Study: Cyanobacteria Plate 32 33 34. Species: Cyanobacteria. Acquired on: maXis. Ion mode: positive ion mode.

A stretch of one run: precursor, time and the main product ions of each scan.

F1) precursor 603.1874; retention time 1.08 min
193.046 4
207.027 14
221.043 4
221.081 4
239.053 22
281.062 8
282.063 8
313.089 100
314.093 22
315.102 4
331.093 5

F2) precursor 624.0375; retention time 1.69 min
245.940 4
274.930 3
290.005 4
291.933 5
331.953 5
349.965 7
353.951 4
393.970 12
395.966 6
415.965 4
457.983 4
475.994 7
477.984 5
540.004 21
541.010 3
558.017 5
622.029 100
622.111 6
624.044 5

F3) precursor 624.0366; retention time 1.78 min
329.960 6
331.966 3
353.945 5
361.126 3
393.969 5
413.978 7
415.972 5
475.996 7
477.998 7
478.993 3
540.002 14
541.007 3
622.029 100

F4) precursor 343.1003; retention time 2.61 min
193.045 6
197.044 4
223.123 5
279.046 5
280.141 14
311.074 100
312.073 17
343.099 39

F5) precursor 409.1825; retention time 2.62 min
407.198 4
409.183 100

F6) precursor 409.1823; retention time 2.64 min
131.118 6
407.196 12
409.184 100

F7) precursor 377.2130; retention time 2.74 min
134.955 4
149.069 6
161.095 9
164.069 8
171.070 6
179.104 7
183.099 7
197.114 7
207.138 4
225.070 6
243.071 4
247.053 7
271.081 6
271.130 7
297.094 6
298.132 4
343.081 8
358.125 5
375.102 8
377.214 100

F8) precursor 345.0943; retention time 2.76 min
105.072 10
119.084 3
123.047 4
135.118 4
147.083 5
150.091 10
177.108 5
179.104 6
180.116 3
185.114 100
186.116 14
195.115 4
197.116 21
198.121 9
235.035 5
311.071 7
327.195 5
343.145 3
343.173 5
343.209 4
345.092 5

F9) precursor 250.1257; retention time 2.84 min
91.054 6
95.050 7
105.070 15
109.102 10
115.050 7
117.069 6
121.103 6
123.078 9
128.061 10
135.078 9
137.062 11
140.052 13
149.060 12
152.055 12
159.081 8
161.059 6
166.068 9
167.107 18
175.079 9
189.130 8
193.084 17
193.120 11
213.124 9
215.138 9
217.120 6
231.138 21
248.089 8
250.126 100

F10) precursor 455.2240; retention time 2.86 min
144.054 3
161.099 3
245.115 3
294.036 4
305.157 8
349.183 100
350.188 16
351.187 6
374.212 3
422.208 4
436.222 4
452.242 6
453.218 4
453.250 3
455.225 98

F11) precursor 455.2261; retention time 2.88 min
97.011 8
121.065 6
122.104 11
125.058 7
135.083 7
160.083 7
179.098 6
180.086 9
181.097 9
186.062 6
193.123 8
213.098 10
233.040 8
256.970 7
290.164 8
300.152 6
305.152 6
349.184 100
350.186 15
350.231 8
351.187 13
375.159 10
435.232 9
437.222 13
453.173 7
453.214 13
453.266 16
455.223 100

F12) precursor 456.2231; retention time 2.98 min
107.054 9
109.102 10
113.020 9
128.068 10
131.084 10
135.079 10
141.068 12
142.074 10
156.044 10
166.069 8
178.071 9
181.088 14
189.127 9
217.107 9
220.076 9
238.102 10
246.129 9
247.133 10
313.072 9
374.210 8
376.233 9
390.205 14
438.222 14
440.204 10
453.217 8
454.207 22
454.252 12
456.222 100

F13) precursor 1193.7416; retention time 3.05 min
474.256 7
594.393 6
595.395 4
601.358 99
602.361 34
603.360 6
615.373 100
616.377 30
617.376 7

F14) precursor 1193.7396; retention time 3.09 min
474.259 5
593.382 3
601.357 100
602.361 42
603.364 9
615.372 92
616.375 37
617.380 8

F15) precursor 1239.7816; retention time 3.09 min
506.276 5
615.372 92
616.375 48
617.378 5
645.381 4
647.399 100
648.402 34
649.401 6

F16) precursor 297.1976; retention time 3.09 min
96.046 8
98.059 13
111.044 16
114.127 100
115.131 9
120.084 3
128.070 79
129.075 9
140.070 6
150.127 5
160.131 18
166.087 3
180.102 8
190.086 4
200.163 3
207.113 11
208.097 38
209.098 8
225.124 15
297.197 20

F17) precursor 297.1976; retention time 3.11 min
96.043 7
98.060 10
111.044 6
114.127 98
115.130 8
128.070 100
129.074 7
138.089 3
143.086 3
145.100 3
150.127 3
160.133 14
180.101 9
181.101 4
207.114 11
208.096 34
209.099 7
225.122 15
256.191 5
297.198 27

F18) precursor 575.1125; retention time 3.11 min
97.063 8
100.112 100
107.047 13
128.070 39
128.107 9
137.059 7
140.068 18
151.112 9
161.095 13
195.005 12
207.112 37
208.097 85
210.148 8
212.028 21
225.122 35
242.176 31
257.127 7
311.097 18
327.263 17
329.209 7
337.081 11
355.260 44
357.109 17
452.309 10
497.134 8
556.342 8
573.300 8
575.111 87

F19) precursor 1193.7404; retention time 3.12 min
474.257 7
601.355 80
602.358 30
603.362 10
604.311 3
615.371 100
616.375 30
617.372 14

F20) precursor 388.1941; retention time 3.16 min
97.010 5
105.069 9
109.100 3
121.063 5
130.125 4
133.066 4
137.036 3
140.050 4
141.035 4
145.098 4
149.060 5
151.073 5
157.103 5
159.079 4
166.070 3
173.095 4
175.075 4
177.087 5
197.124 4
203.144 3
225.136 4
241.122 8
310.237 12
357.212 3
358.178 4
372.201 8
374.218 5
388.195 100

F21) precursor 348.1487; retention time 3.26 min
106.067 4
121.103 5
123.082 4
128.071 5
130.086 100
131.087 9
135.044 4
135.079 6
145.097 6
149.094 3
153.068 4
154.076 4
157.102 4
171.118 4
175.073 3
185.133 7
187.110 4
196.073 5
209.132 4
223.122 21
237.088 5
269.127 4
273.142 5
297.184 5
301.140 5
315.194 4
346.235 13
348.150 48

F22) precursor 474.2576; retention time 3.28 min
109.062 3
109.100 4
120.040 3
121.038 3
135.080 3
143.071 4
155.088 4
156.031 3
157.098 4
159.122 5
163.113 4
167.108 3
168.048 5
169.097 6
181.101 6
182.086 3
191.138 3
213.094 3
220.075 5
228.142 3
233.126 4
311.109 4
347.192 5
360.182 5
370.176 5
439.220 4
472.206 7
474.258 100

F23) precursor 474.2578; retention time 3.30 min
97.066 3
99.014 3
131.088 3
154.086 4
158.151 3
168.046 11
169.054 7
183.078 3
183.120 3
198.046 5
215.140 3
247.107 4
250.177 8
253.123 3
275.160 3
279.173 4
317.213 3
347.191 3
360.189 6
374.211 3
439.145 5
442.172 3
443.133 3
471.229 4
471.272 6
472.193 5
472.270 3
474.258 100

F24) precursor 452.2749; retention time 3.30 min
99.064 5
111.045 5
121.099 7
126.055 8
128.070 60
129.074 5
158.153 11
162.137 7
166.083 6
168.048 7
180.101 7
185.122 7
200.162 29
201.126 9
203.088 7
207.113 86
208.097 100
209.101 10
225.124 55
228.159 18
297.179 5
305.249 6
325.719 6
338.209 10
346.271 7
364.283 9
432.235 8
452.275 50

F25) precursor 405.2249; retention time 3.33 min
117.069 5
152.053 37
153.060 8
154.069 14
163.111 6
166.067 10
168.046 10
180.049 5
182.063 9
194.062 17
208.079 28
216.084 7
230.099 5
232.081 7
232.116 6
234.094 15
236.073 17
268.099 14
272.111 5
322.161 14
340.172 42
358.182 53
372.198 33
376.224 5
390.210 100
391.213 5
403.238 5
405.225 7

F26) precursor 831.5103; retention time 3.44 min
98.060 20
107.085 6
125.094 17
128.069 8
140.075 6
140.146 10
141.111 6
151.076 10
171.108 6
182.158 9
186.153 6
207.117 9
208.096 24
217.120 6
224.164 93
225.122 10
225.170 16
226.170 7
285.186 13
292.875 6
361.246 6
379.201 9
419.243 8
437.260 6
458.242 11
477.226 9
479.215 7
831.511 100

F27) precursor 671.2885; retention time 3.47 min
123.080 5
149.023 9
149.096 15
161.094 5
185.095 8
227.139 9
237.123 7
302.177 8
669.217 7
669.383 7
671.291 100

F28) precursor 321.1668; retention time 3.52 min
107.048 3
119.048 4
119.086 10
128.063 5
138.098 4
142.078 6
149.063 4
162.973 15
166.073 4
179.088 5
197.089 4
201.127 3
213.089 6
225.089 4
232.119 4
240.986 4
245.075 12
283.204 5
285.215 5
302.215 4
303.160 3
319.096 7
319.186 5
321.167 100

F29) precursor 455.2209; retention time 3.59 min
119.082 7
129.996 6
133.099 8
135.079 6
153.046 17
154.032 7
169.045 6
170.027 8
171.059 6
173.985 6
177.161 6
179.029 19
180.014 14
195.172 8
197.038 92
198.023 29
199.033 6
205.157 7
215.049 36
216.036 6
223.167 6
241.026 13
308.223 8
420.204 6
437.210 36
438.214 17
439.225 9
455.221 100

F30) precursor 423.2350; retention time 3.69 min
133.066 6
135.079 9
141.072 6
145.096 7
152.060 7
153.056 8
167.077 5
168.049 6
171.086 5
191.104 7
194.070 8
209.115 4
216.082 7
221.083 8
228.155 5
231.141 7
283.103 5
301.227 6
305.121 6
341.178 5
345.203 7
372.157 6
374.176 5
390.217 5
404.178 4
421.177 5
421.240 8
423.234 100

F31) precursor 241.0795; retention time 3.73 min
91.053 6
106.063 4
107.085 4
108.000 3
109.011 3
118.069 4
121.104 3
124.022 14
136.020 7
149.016 15
150.025 6
162.976 5
168.958 2
175.115 2
180.985 2
207.085 2
208.096 3
225.050 10
226.052 8
241.080 100

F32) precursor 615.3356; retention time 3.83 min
133.104 5
135.032 5
136.071 5
147.121 5
149.096 8
188.066 5
295.166 7
329.175 6
363.227 5
370.174 33
371.175 5
425.234 10
456.247 26
457.244 7
505.276 7
595.370 5
613.299 6
613.378 5
615.335 100

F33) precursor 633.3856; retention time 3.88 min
126.128 6
128.071 11
133.099 4
147.079 5
154.122 30
169.104 6
172.132 53
173.136 6
180.102 7
197.133 6
200.128 37
201.127 6
208.096 19
225.123 10
273.130 6
296.187 9
297.177 5
353.280 8
354.282 6
360.237 6
381.272 22
382.279 9
409.270 9
506.313 5
630.379 5
631.303 7
631.393 7
633.385 100

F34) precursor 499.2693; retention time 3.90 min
145.103 3
158.105 2
181.117 3
189.095 2
191.102 2
203.104 2
209.113 4
233.128 2
251.163 2
261.150 3
271.114 3
273.141 2
305.251 2
376.231 3
401.141 5
439.221 3
496.319 2
499.269 100

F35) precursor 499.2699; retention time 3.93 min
121.103 5
143.081 5
145.101 6
165.128 3
178.085 6
187.150 3
191.109 5
195.113 6
197.039 4
198.183 9
200.116 4
220.167 4
243.133 6
301.174 7
305.107 5
305.167 3
337.235 6
390.312 4
419.186 4
466.299 4
497.269 5
497.329 9
499.270 100

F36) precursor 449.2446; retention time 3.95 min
91.052 3
97.067 5
121.101 4
122.059 4
147.115 3
155.084 3
157.066 3
172.097 7
173.096 4
174.095 4
183.119 3
209.115 6
217.157 3
218.150 4
232.166 5
242.151 16
243.155 7
251.158 8
254.100 3
265.176 5
271.176 3
327.210 5
329.225 4
341.221 8
356.247 3
369.247 9
370.260 5
449.245 100

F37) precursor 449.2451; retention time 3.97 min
122.057 1
134.054 1
135.079 1
148.075 1
151.095 1
153.038 1
204.144 1
218.153 3
232.164 2
242.151 17
243.155 4
256.168 1
259.139 1
271.178 4
274.175 1
287.171 1
315.206 2
327.203 4
328.205 2
329.220 3
330.221 2
341.220 9
342.221 2
369.249 3
370.256 5
391.284 1
419.230 1
449.245 100

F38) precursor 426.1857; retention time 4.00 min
98.096 26
109.101 4
123.026 7
137.097 4
138.091 5
182.063 42
183.065 4
192.138 5
234.186 100
235.187 13
262.126 10
279.151 6
280.136 8
298.147 7
377.223 12
378.232 3
395.236 55
396.241 11
426.185 6

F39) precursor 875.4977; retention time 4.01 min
242.151 12
369.250 3
370.258 5
449.244 100
450.247 24
451.243 8

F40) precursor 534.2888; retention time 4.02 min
111.028 7
123.079 6
129.055 17
140.053 5
143.084 6
145.103 10
156.090 5
163.110 7
172.081 4
181.094 6
189.070 8
197.139 4
255.126 4
276.134 4
323.159 7
328.206 7
346.223 18
347.225 7
348.236 4
532.298 4
534.290 100

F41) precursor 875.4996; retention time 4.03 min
218.148 3
242.151 20
329.217 3
369.252 4
449.245 100
450.247 33
451.246 9

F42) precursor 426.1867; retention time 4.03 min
98.096 26
119.086 3
120.080 4
123.025 11
137.040 4
137.093 5
138.090 5
140.052 4
148.076 3
154.069 5
182.063 51
192.137 8
200.074 4
234.185 100
235.187 15
262.125 7
279.152 10
280.135 8
284.164 4
298.144 5
377.229 7
395.236 37
396.236 12
426.190 5

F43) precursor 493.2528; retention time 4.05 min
107.048 17
135.080 100
136.085 10
147.077 6
161.096 8
163.075 3
173.095 7
191.107 6
209.118 27
209.984 9
210.119 8
293.121 4
306.235 8
324.249 4
325.180 10
326.182 4
491.301 10
493.249 77

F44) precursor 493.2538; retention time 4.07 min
107.051 12
119.087 13
135.081 100
136.083 6
167.073 5
173.098 9
191.108 7
209.117 27
209.984 7
210.991 5
211.117 5
215.096 5
229.146 4
325.178 7
326.188 9
341.151 4
491.292 12
493.249 64

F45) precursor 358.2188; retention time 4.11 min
105.066 32
143.083 35
157.096 39
166.070 36
326.195 34
356.190 73
358.218 100

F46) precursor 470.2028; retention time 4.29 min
110.104 6
151.045 7
152.051 13
153.058 13
162.037 6
164.052 17
170.027 7
178.069 27
179.076 66
180.079 9
197.037 48
215.046 11
218.099 10
232.115 8
241.022 11
242.098 11
260.107 13
340.102 38
341.107 9
342.187 8
356.202 7
374.214 15
380.141 8
421.214 8
436.195 9
439.225 87
440.231 20
470.203 100

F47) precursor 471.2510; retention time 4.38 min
111.984 4
142.032 3
153.049 5
154.032 6
169.043 4
170.026 5
170.051 4
178.068 5
179.027 7
179.076 4
197.038 55
198.023 12
199.004 4
199.030 4
207.170 5
215.047 26
216.034 7
241.023 9
292.228 5
319.235 4
391.186 3
421.215 22
422.215 6
423.211 3
439.226 100
440.226 25
441.220 8
471.248 11

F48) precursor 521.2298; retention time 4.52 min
137.095 2
143.090 2
292.221 2
315.211 3
359.228 2
375.212 6
376.202 2
389.220 9
390.231 3
391.223 2
399.213 2
417.217 5
435.224 4
461.210 3
462.215 3
477.225 3
518.240 3
519.308 5
521.230 100

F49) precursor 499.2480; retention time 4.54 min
130.980 3
153.047 7
154.032 6
170.027 7
171.057 4
179.027 7
180.013 5
197.038 57
198.023 16
199.029 3
207.174 5
215.048 18
216.035 5
217.045 3
241.029 5
292.227 6
421.215 16
422.221 4
439.226 100
440.230 21
441.227 10
499.247 11

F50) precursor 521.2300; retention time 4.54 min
155.086 2
265.175 5
314.210 4
315.210 2
359.228 4
375.208 4
376.212 3
389.220 7
390.221 4
391.215 2
399.205 2
417.222 7
443.194 3
449.238 3
461.206 8
518.252 3
519.241 4
519.325 4
521.229 100

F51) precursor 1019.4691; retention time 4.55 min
447.265 4
449.254 5
461.214 9
499.263 7
519.310 5
521.231 100
521.350 5
522.233 24
523.228 11
524.226 6
525.257 4
